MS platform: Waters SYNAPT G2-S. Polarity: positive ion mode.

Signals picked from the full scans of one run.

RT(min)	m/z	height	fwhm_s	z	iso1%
20.09	406.985	1.7e2	7	-	-
20.09	209.151	1.4e2	13	-	-
20.10	224.025	3.4e2	18	-	-
20.10	762.212	2.9e2	18	-	-
20.10	342.982	2.1e2	12	-	-
20.10	314.955	2.0e2	14	-	-
20.10	126.999	1.8e2	22	-	-
20.12	244.978	3.6e2	15	-	-
20.12	416.933	2.5e2	13	-	-
20.12	302.020	2.4e2	14	-	-
20.12	274.974	2.2e2	6	-	-
20.12	181.168	2.0e2	14	-	-
20.12	415.956	1.9e2	10	-	-
20.12	399.246	1.7e2	22	-	-
20.12	312.191	1.6e2	15	-	-
20.14	230.140	3.9e2	41	-	-
20.14	169.135	2.3e2	13	-	-
20.14	340.988	2.3e2	26	-	-
20.14	344.983	2.0e2	14	-	-
20.14	429.238	1.9e2	6	-	-
20.16	384.997	3.9e2	17	-	-
20.16	487.508	3.0e2	14	-	-
20.16	245.019	2.8e2	16	-	-
20.16	800.246	2.8e2	18	-	-
20.16	199.978	2.6e2	39	-	-
20.16	300.987	2.5e2	20	-	-
20.16	801.245	2.5e2	41	-	-
20.16	465.005	2.1e2	7	-	-
20.16	230.136	2.1e2	12	-	-
20.16	269.303	1.7e2	6	-	-
20.16	423.195	1.5e2	16	-	-
20.18	145.030	2.4e2	13	-	-
20.18	570.595	1.9e2	16	-	-
20.18	400.957	1.8e2	20	-	-
20.18	341.990	1.7e2	13	-	-
20.18	780.146	1.5e2	12	-	-
20.20	308.012	3.4e2	8	-	-
20.20	422.470	1.4e2	5	-	-
20.22	354.284	4.5e2	10	-	-
20.22	356.964	4.0e2	29	-	-
20.22	203.062	2.4e2	11	-	-
20.22	300.027	2.2e2	18	-	-
20.22	368.022	2.0e2	27	-	-
20.22	335.338	1.9e2	8	-	-
20.22	213.109	1.7e2	9	-	-
20.22	562.980	1.6e2	7	-	-
20.24	612.173	2.5e2	23	-	-
20.24	360.958	1.9e2	23	-	-
20.24	112.112	1.6e2	7	-	-
20.25	487.504	4.2e2	22	1	30
20.25	836.235	2.5e2	16	-	-
20.25	143.995	1.4e2	18	-	-
20.27	536.161	2.0e2	11	-	-
20.27	140.988	1.7e2	23	-	-
20.27	286.339	1.5e2	13	-	-
20.29	194.153	3.4e2	34	-	-
20.29	245.016	2.8e2	7	-	-
20.29	100.024	2.5e2	7	-	-
20.29	244.020	2.3e2	14	-	-
20.29	405.990	1.8e2	11	-	-
20.29	126.030	1.7e2	12	-	-
20.29	368.425	1.4e2	7	-	-
20.29	125.082	1.4e2	11	-	-
20.30	760.227	3.8e2	8	-	-
20.30	101.019	2.7e2	5	-	-
20.32	436.945	2.4e2	12	-	-
20.32	240.002	2.4e2	27	-	-
20.32	686.211	2.1e2	11	-	-
20.32	681.490	1.6e2	25	-	-
20.34	540.981	2.4e2	48	-	-
20.36	464.995	2.8e2	7	-	-
20.36	413.264	1.9e2	36	-	-
20.36	269.035	1.6e2	9	-	-
20.37	686.200	4.4e2	8	-	-
20.37	258.279	2.4e2	13	-	-
20.37	372.941	2.3e2	6	-	-
20.37	310.199	1.6e2	15	-	-
20.37	285.010	1.4e2	5	-	-
20.39	833.250	3.7e2	15	-	-
20.39	258.965	3.0e2	8	-	-
20.39	399.980	2.1e2	12	-	-
20.39	593.940	1.5e2	10	-	-
20.41	375.214	3.8e2	21	-	-
20.41	267.034	2.1e2	15	-	-
20.41	348.321	2.0e2	11	-	-
20.41	274.975	1.8e2	32	-	-
20.41	422.985	1.5e2	14	-	-
20.41	562.980	1.5e2	21	-	-
20.41	614.481	1.5e2	13	-	-
20.42	241.271	2.7e2	61	-	-
20.42	296.955	2.6e2	13	-	-
20.42	228.009	2.5e2	41	-	-
20.45	175.133	2.9e2	21	-	-
20.45	799.237	2.9e2	4	-	-
20.45	103.075	2.6e2	6	-	-
20.47	258.997	3.9e2	11	-	-
20.47	480.980	3.7e2	18	-	-
20.47	139.123	2.3e2	26	-	-
20.47	213.111	2.0e2	10	-	-
20.47	161.041	1.8e2	6	-	-
20.47	127.025	1.7e2	28	-	-
20.49	346.309	2.7e2	15	-	-
20.49	156.965	2.0e2	10	-	-
20.50	836.229	2.0e2	9	-	-
20.50	711.199	1.9e2	8	-	-
20.50	556.964	1.6e2	13	-	-
20.50	187.125	1.6e2	46	-	-
20.52	268.033	4.1e2	13	-	-
20.52	165.112	2.8e2	12	-	-
20.52	340.984	2.4e2	13	-	-
20.52	224.022	2.1e2	17	-	-
20.52	694.182	1.6e2	32	-	-
20.54	217.104	2.9e2	16	-	-
20.54	181.170	1.7e2	21	-	-
20.56	247.166	1.7e2	10	-	-
20.56	260.000	1.7e2	14	-	-
20.56	258.967	1.6e2	14	-	-
20.56	273.167	1.5e2	17	-	-
20.57	693.176	4.1e2	10	-	-
20.57	258.958	2.2e2	20	-	-
20.57	466.001	1.7e2	25	-	-
20.57	281.048	1.4e2	10	-	-
20.59	612.178	3.1e2	15	-	-
20.59	324.984	3.0e2	13	-	-
20.59	833.229	3.0e2	8	-	-
20.59	287.036	2.9e2	7	-	-
20.59	384.991	1.9e2	21	-	-
20.59	286.338	1.6e2	10	-	-
20.59	101.949	1.5e2	26	-	-
20.62	799.248	3.5e2	13	-	-
20.62	100.971	2.2e2	24	-	-
20.62	274.973	1.8e2	25	-	-
20.62	802.243	1.7e2	27	-	-
20.62	372.943	1.4e2	8	-	-
20.64	306.305	3.9e2	27	-	-
20.64	761.222	3.6e2	4	-	-
20.64	214.950	2.9e2	8	-	-
20.64	184.000	1.5e2	9	-	-
20.66	323.991	3.8e2	20	-	-
20.66	281.051	2.4e2	8	-	-
20.66	280.095	2.4e2	21	-	-
20.66	369.016	2.1e2	15	-	-
20.66	278.954	2.1e2	16	-	-
20.66	339.968	1.6e2	20	-	-
20.68	143.037	4.6e2	9	-	-
20.68	212.238	3.9e2	8	-	-
20.68	687.196	3.7e2	36	-	-
20.68	172.944	2.0e2	17	-	-
20.69	367.017	2.4e2	12	-	-
20.69	801.236	1.8e2	18	-	-
20.69	141.005	1.8e2	25	-	-
20.69	342.987	1.7e2	19	-	-
20.69	354.938	1.5e2	12	-	-
20.69	213.114	1.5e2	12	-	-
20.72	227.014	3.8e2	8	-	-
20.72	300.988	1.4e2	11	-	-
20.74	611.182	4.7e2	16	-	-
20.74	226.179	3.3e2	11	-	-
20.77	420.970	4.4e2	3	-	-
20.77	799.240	3.3e2	14	1	60
20.77	355.068	2.1e2	18	-	-
20.79	399.249	2.1e2	8	-	-
20.79	340.992	2.0e2	16	-	-
20.79	637.966	1.4e2	17	-	-
20.81	348.326	2.2e2	19	-	-
20.81	413.267	1.8e2	9	-	-
20.81	311.165	1.5e2	14	-	-
20.82	189.112	3.0e2	14	-	-
20.82	615.446	2.0e2	13	-	-
20.82	209.153	1.6e2	34	-	-
20.84	550.629	4.3e2	7	1	47
20.84	287.036	2.7e2	7	-	-
20.84	143.041	1.8e2	7	-	-
20.84	103.006	1.7e2	14	-	-
20.84	114.066	1.6e2	8	-	-
20.86	323.987	2.2e2	7	-	-
20.86	281.048	2.0e2	6	-	-
20.86	663.449	1.7e2	26	-	-
20.89	308.013	2.1e2	6	-	-
20.89	285.012	1.8e2	27	-	-
20.89	258.963	1.8e2	4	-	-
20.89	233.078	1.6e2	9	-	-
20.89	161.043	1.5e2	8	-	-
20.91	536.165	2.3e2	7	-	-
20.93	284.049	4.1e2	15	-	-
20.94	287.040	3.3e2	18	-	-
20.94	384.994	2.9e2	14	-	-
20.94	148.087	2.2e2	17	-	-
20.94	348.327	1.8e2	12	-	-
20.94	244.022	1.6e2	7	-	-
20.96	174.089	2.0e2	27	-	-
20.99	171.149	3.8e2	19	-	-
20.99	359.239	3.4e2	37	-	-
20.99	710.215	2.6e2	6	-	-
20.99	300.990	1.9e2	22	-	-
20.99	392.246	1.6e2	14	-	-
20.99	694.185	1.4e2	6	-	-
21.01	101.949	2.1e2	29	-	-
21.01	199.180	2.0e2	37	-	-
21.01	228.008	1.9e2	18	-	-
21.01	836.228	1.5e2	20	-	-
21.01	269.303	1.5e2	9	-	-
21.02	323.990	4.2e2	9	-	-
21.02	258.279	2.9e2	14	-	-
21.02	281.051	1.8e2	6	-	-
21.02	802.237	1.6e2	6	-	-
21.04	286.039	3.5e2	5	-	-
21.04	404.990	2.8e2	13	-	-
21.04	536.160	2.5e2	4	-	-
21.04	200.986	2.2e2	6	-	-
21.04	464.997	2.1e2	11	-	-
21.04	228.006	1.8e2	8	-	-
21.04	753.224	1.7e2	23	-	-
21.06	420.967	4.8e2	19	-	-
21.06	799.244	3.7e2	24	1	64
21.06	165.052	3.4e2	7	-	-
21.06	273.167	1.6e2	51	-	-
21.08	687.207	2.5e2	11	-	-
21.08	340.986	2.1e2	37	-	-
21.08	436.943	1.9e2	16	-	-
21.09	260.956	2.5e2	25	-	-
21.09	199.977	2.3e2	21	-	-
21.09	496.954	2.3e2	9	-	-
21.09	309.007	2.0e2	8	-	-
21.11	359.236	2.4e2	10	-	-
21.11	181.170	2.0e2	19	-	-
21.11	356.962	2.0e2	16	-	-
21.13	354.287	4.0e2	4	-	-
21.13	300.023	2.2e2	20	-	-
21.13	801.231	1.7e2	10	-	-
21.13	243.983	1.7e2	10	-	-
21.14	324.986	3.5e2	14	-	-
21.14	129.101	2.2e2	33	-	-
21.14	385.000	1.6e2	12	-	-
21.16	348.322	1.7e2	11	-	-
21.18	388.392	4.6e2	21	-	-
21.18	758.231	3.4e2	15	-	-
21.18	400.975	2.2e2	25	-	-
21.18	637.471	1.8e2	8	-	-
21.18	530.528	1.6e2	27	-	-
21.18	269.302	1.5e2	31	-	-
21.18	200.986	1.5e2	16	-	-
21.20	761.215	4.3e2	14	1	31
21.20	169.133	3.7e2	12	-	-
21.20	200.989	1.8e2	11	-	-
21.20	183.998	1.8e2	9	-	-
21.21	182.189	4.0e2	28	-	-
21.21	143.037	3.7e2	12	-	-
21.21	480.976	3.4e2	9	-	-
21.21	399.979	2.6e2	11	-	-
21.21	301.025	1.5e2	8	-	-
21.21	570.593	1.4e2	36	-	-
21.23	301.015	3.5e2	10	-	-
21.23	308.015	3.0e2	11	-	-
21.23	779.147	1.7e2	20	-	-
21.23	413.264	1.7e2	28	-	-
21.23	344.980	1.6e2	53	-	-
21.23	303.018	1.5e2	11	-	-
21.26	133.063	4.2e2	9	-	-
21.26	712.211	1.4e2	10	-	-
21.28	751.219	2.9e2	7	-	-
21.28	801.242	2.5e2	24	1	61
21.28	148.086	2.3e2	13	-	-
21.28	335.341	1.6e2	21	-	-
21.28	278.957	1.5e2	14	-	-
21.28	715.156	1.4e2	14	-	-
21.29	835.243	2.1e2	9	-	-
21.29	801.254	2.0e2	20	-	-
21.29	163.969	1.8e2	10	-	-
21.31	308.012	3.6e2	9	-	-
21.31	267.037	2.4e2	6	-	-
21.31	161.040	1.8e2	14	-	-
21.33	286.043	4.1e2	59	-	-
21.33	516.540	2.9e2	16	-	-
21.33	287.040	2.7e2	60	-	-
21.33	226.178	2.3e2	22	-	-
21.33	268.033	2.0e2	24	-	-
21.33	614.480	1.8e2	17	-	-
21.33	360.957	1.7e2	21	-	-
21.33	436.940	1.5e2	18	-	-
21.34	346.311	2.9e2	7	-	-
21.34	141.005	2.3e2	8	-	-
21.34	659.477	2.3e2	5	-	-
21.34	663.458	1.7e2	13	-	-
21.34	126.998	1.5e2	15	-	-
21.34	286.334	1.4e2	7	-	-
21.36	367.018	3.1e2	19	-	-
21.36	312.192	1.6e2	11	-	-
21.36	355.069	1.4e2	11	-	-
21.38	170.128	4.2e2	10	-	-
21.38	309.013	3.2e2	6	-	-
21.38	143.039	3.1e2	19	-	-
21.38	145.028	3.1e2	11	-	-
21.38	711.215	2.3e2	4	-	-
21.38	189.112	1.8e2	36	-	-
21.38	184.995	1.6e2	10	-	-
21.38	209.152	1.4e2	9	-	-
21.40	465.003	1.9e2	11	-	-
21.40	752.223	1.8e2	9	-	-
21.40	376.360	1.4e2	13	-	-
21.41	799.239	4.6e2	5	1	69
21.41	694.180	2.5e2	17	-	-
21.41	226.181	2.5e2	17	-	-
21.41	182.188	2.4e2	7	-	-
21.41	400.972	2.3e2	10	-	-
21.41	389.395	1.8e2	14	-	-
21.41	399.977	1.7e2	19	-	-
21.43	257.963	3.1e2	5	-	-
21.43	300.988	2.3e2	5	-	-
21.43	612.187	1.6e2	8	-	-
21.43	243.988	1.5e2	22	-	-
21.45	404.991	3.8e2	17	-	-
21.45	230.247	3.1e2	12	-	-
21.45	200.973	1.6e2	14	-	-
21.45	173.078	1.4e2	21	-	-
21.46	711.208	3.5e2	12	-	-
21.46	194.154	3.2e2	38	-	-
21.46	761.227	1.9e2	12	-	-
21.46	200.989	1.6e2	17	-	-
21.46	241.000	1.4e2	9	-	-
21.48	342.982	1.7e2	8	-	-
21.48	258.965	1.6e2	10	-	-
21.48	663.445	1.5e2	19	-	-
21.50	414.957	2.7e2	10	-	-
21.50	324.989	2.7e2	11	-	-
21.53	244.979	2.3e2	18	-	-
21.53	270.317	1.5e2	13	-	-
21.53	526.431	1.4e2	11	-	-
21.54	308.011	2.9e2	11	-	-
21.54	267.037	2.8e2	5	-	-
21.54	536.159	1.6e2	13	-	-
21.56	287.036	2.4e2	13	-	-
21.56	496.955	2.4e2	10	-	-
21.56	243.016	2.3e2	10	-	-
21.56	228.007	2.2e2	8	-	-
21.56	637.468	1.6e2	16	-	-
21.56	174.089	1.4e2	19	-	-
21.58	133.063	4.6e2	28	-	-
21.58	308.014	2.1e2	18	-	-
21.58	762.223	2.0e2	8	-	-
21.60	258.996	3.1e2	4	-	-
21.60	247.003	2.8e2	38	-	-
21.60	145.028	2.7e2	14	-	-
21.60	213.112	2.4e2	19	-	-
21.60	439.172	1.6e2	9	-	-
21.61	170.126	1.6e2	16	-	-
21.61	101.950	1.4e2	7	-	-
21.63	693.175	3.5e2	40	-	-
21.63	536.165	1.7e2	12	-	-
21.63	413.266	1.5e2	8	-	-
21.65	611.186	2.8e2	12	-	-
21.65	209.153	2.7e2	9	-	-
21.65	335.339	2.2e2	7	-	-
21.65	399.250	1.9e2	23	-	-
21.65	480.974	1.8e2	15	-	-
21.66	687.197	2.7e2	19	-	-
21.66	551.632	2.6e2	11	-	-
21.68	258.279	3.3e2	7	-	-
21.68	348.323	2.5e2	7	-	-
21.68	399.973	1.7e2	8	-	-
21.68	344.982	1.6e2	21	-	-
21.68	257.970	1.5e2	8	-	-
21.70	711.218	2.9e2	6	-	-
21.70	834.248	2.7e2	10	-	-
21.70	459.466	2.1e2	13	-	-
21.70	542.560	1.6e2	10	-	-
21.72	762.213	1.6e2	22	-	-
21.73	537.160	1.6e2	7	-	-
21.73	401.218	1.4e2	19	-	-
21.75	203.063	1.5e2	12	-	-
21.75	400.977	1.4e2	11	-	-
21.77	832.249	3.3e2	14	-	-
21.77	247.166	2.9e2	19	-	-
21.77	155.975	1.8e2	15	-	-
21.77	286.336	1.7e2	8	-	-
21.80	116.986	3.0e2	5	-	-
21.80	536.166	2.6e2	14	-	-
21.80	385.000	1.7e2	23	-	-
21.80	376.356	1.5e2	16	-	-
21.81	262.981	4.4e2	23	-	-
21.81	257.967	3.1e2	21	-	-
21.81	280.980	1.9e2	9	-	-
21.81	613.184	1.8e2	9	-	-
21.83	301.019	4.0e2	40	-	-
21.83	308.013	3.2e2	5	-	-
21.83	182.998	2.9e2	31	-	-
21.83	260.956	2.6e2	12	-	-
21.83	526.426	1.9e2	13	-	-
21.83	570.457	1.7e2	12	-	-
21.83	269.304	1.6e2	12	-	-
21.85	360.958	2.1e2	17	-	-
21.85	123.040	1.6e2	30	-	-
21.85	209.156	1.5e2	7	-	-
21.86	833.248	4.5e2	19	-	-
21.86	799.255	2.2e2	7	-	-
21.86	258.968	1.7e2	10	-	-
21.86	342.983	1.5e2	11	-	-
21.88	800.247	3.6e2	14	-	-
21.88	752.238	3.4e2	12	-	-
21.88	399.979	2.3e2	14	-	-
